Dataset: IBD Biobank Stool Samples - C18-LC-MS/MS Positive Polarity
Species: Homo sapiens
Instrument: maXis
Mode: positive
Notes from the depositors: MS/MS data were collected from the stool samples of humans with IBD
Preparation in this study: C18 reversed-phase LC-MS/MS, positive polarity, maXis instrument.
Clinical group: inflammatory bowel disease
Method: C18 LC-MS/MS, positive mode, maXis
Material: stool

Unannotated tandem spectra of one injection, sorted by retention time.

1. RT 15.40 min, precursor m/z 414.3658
{60.9566, 9};
{117.0588, 10};
{123.0939, 7};
{127.0259, 12};
{160.0793, 7};
{162.0495, 9};
{189.0123, 8};
{191.0977, 8};
{210.0751, 8};
{222.0828, 8};
{255.0614, 7};
{295.7971, 7};
{301.1404, 8};
{312.0864, 8};
{313.1935, 9};
{325.2070, 14};
{325.2321, 8};
{344.2218, 19};
{349.1801, 7};
{402.2989, 9};
{412.2954, 7};
{414.3662, 100}

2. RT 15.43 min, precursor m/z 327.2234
{115.9645, 8};
{117.9591, 13};
{140.0738, 9};
{158.9603, 12};
{192.8670, 21};
{204.8590, 9};
{210.8792, 16};
{215.8858, 19};
{220.8623, 10};
{228.8950, 12};
{230.8611, 16};
{233.8950, 22};
{235.8901, 18};
{238.8716, 15};
{243.8812, 14};
{245.8775, 12};
{251.9041, 9};
{261.8872, 11};
{263.8880, 10};
{281.1789, 12};
{325.2112, 11};
{327.2225, 100}

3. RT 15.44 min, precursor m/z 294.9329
{96.9568, 10};
{113.0017, 9};
{113.0714, 10};
{115.9622, 100};
{116.9640, 9};
{117.0735, 11};
{117.9582, 83};
{119.9544, 10};
{133.9707, 16};
{137.9632, 14};
{158.9638, 23};
{171.1120, 9};
{177.1287, 10};
{199.0197, 9};
{210.8646, 9};
{211.9448, 15};
{212.9404, 10};
{213.9413, 12};
{229.9529, 45};
{247.9580, 9};
{249.9618, 11};
{254.0079, 10}

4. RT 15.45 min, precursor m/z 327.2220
{115.9614, 9};
{116.9703, 9};
{126.9692, 7};
{158.9586, 9};
{192.8717, 11};
{194.8628, 9};
{202.8614, 15};
{215.8875, 7};
{220.8622, 14};
{230.8671, 9};
{233.8951, 17};
{235.8912, 13};
{238.8705, 13};
{243.8765, 11};
{244.8968, 7};
{245.8761, 7};
{251.9091, 11};
{253.8958, 8};
{261.8874, 20};
{263.8919, 9};
{325.2052, 26};
{327.2221, 100}

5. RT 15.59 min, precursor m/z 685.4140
{158.9648, 11};
{166.8570, 10};
{193.0038, 8};
{213.0034, 6};
{255.0577, 6};
{281.1989, 8};
{311.0924, 9};
{316.1754, 6};
{318.0196, 12};
{323.1837, 12};
{345.1862, 5};
{399.0543, 6};
{402.8035, 8};
{407.0593, 5};
{413.6749, 8};
{417.0372, 5};
{473.6537, 10};
{498.3397, 8};
{581.3291, 5};
{680.8035, 8};
{683.3867, 8};
{685.4160, 100}

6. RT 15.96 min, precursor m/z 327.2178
{112.9637, 8};
{115.9596, 14};
{158.9604, 13};
{186.2148, 9};
{192.8668, 16};
{202.8530, 12};
{215.8820, 28};
{217.8800, 14};
{220.8605, 19};
{221.8590, 9};
{222.8544, 14};
{228.8880, 13};
{230.8585, 15};
{230.8812, 14};
{233.8891, 32};
{235.8817, 10};
{238.8671, 16};
{244.8794, 14};
{245.8740, 9};
{263.8849, 12};
{325.2020, 14};
{327.2179, 100}

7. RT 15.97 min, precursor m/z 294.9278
{115.9596, 100};
{116.9632, 19};
{117.9563, 55};
{118.9716, 10};
{119.9491, 12};
{119.9884, 9};
{121.9692, 8};
{126.9629, 9};
{133.9666, 17};
{142.0566, 8};
{158.9572, 8};
{162.0450, 9};
{184.9775, 10};
{187.9550, 10};
{195.1125, 8};
{198.9180, 9};
{211.9389, 13};
{229.9481, 23};
{231.9434, 15};
{247.9604, 10};
{293.1577, 8};
{293.1833, 11}

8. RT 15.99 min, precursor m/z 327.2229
{115.9632, 9};
{116.9701, 6};
{117.9619, 5};
{192.8693, 7};
{210.8811, 9};
{215.8854, 6};
{216.8879, 8};
{217.8745, 7};
{220.8617, 10};
{230.8620, 14};
{233.8943, 14};
{235.8917, 14};
{238.8756, 13};
{240.8684, 7};
{243.8782, 9};
{246.8697, 7};
{258.8738, 5};
{261.8868, 5};
{263.8810, 9};
{264.8837, 7};
{325.2091, 12};
{327.2219, 100}

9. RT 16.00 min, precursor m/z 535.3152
{107.9642, 14};
{161.0228, 17};
{171.0594, 15};
{214.0741, 15};
{217.0801, 14};
{219.8741, 16};
{226.0505, 17};
{231.0870, 16};
{237.7364, 14};
{255.0534, 14};
{272.1423, 14};
{299.2271, 19};
{300.7798, 18};
{301.2068, 19};
{309.8061, 28};
{318.7802, 23};
{336.7990, 20};
{361.7883, 17};
{408.7881, 14};
{433.9489, 19};
{533.3749, 20};
{535.3140, 100}

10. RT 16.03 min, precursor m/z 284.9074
{115.9621, 68};
{174.8612, 21};
{192.8727, 71};
{194.8648, 21};
{202.8690, 23};
{203.8669, 17};
{205.8789, 15};
{210.8801, 100};
{212.8775, 26};
{215.8878, 41};
{216.8894, 30};
{217.8792, 38};
{220.8659, 55};
{222.8606, 22};
{228.8899, 42};
{230.8834, 34};
{233.8948, 72};
{235.8919, 30};
{238.8786, 38};
{243.8801, 26};
{245.8771, 17};
{283.1988, 57}

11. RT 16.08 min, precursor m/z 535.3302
{137.1132, 11};
{148.0000, 16};
{158.9675, 11};
{172.8622, 10};
{187.0795, 10};
{190.9162, 10};
{193.0564, 11};
{204.0970, 10};
{214.0844, 10};
{269.0407, 11};
{285.8229, 10};
{316.7971, 11};
{318.7959, 20};
{319.8257, 12};
{336.8182, 13};
{381.8100, 27};
{424.8075, 10};
{426.8086, 20};
{471.7966, 14};
{477.3539, 11};
{533.3485, 19};
{535.3318, 100}

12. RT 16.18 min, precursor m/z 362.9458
{90.9844, 13};
{158.9704, 100};
{159.9711, 10};
{160.0477, 10};
{163.0035, 9};
{169.0298, 11};
{195.1274, 14};
{216.1078, 10};
{224.0726, 10};
{226.9620, 30};
{227.0370, 10};
{228.9730, 11};
{281.0692, 11};
{298.1162, 10};
{302.2075, 10};
{303.2520, 10};
{304.2532, 10};
{310.6734, 10};
{317.1005, 11};
{320.2551, 14};
{349.9923, 9};
{361.3275, 10}
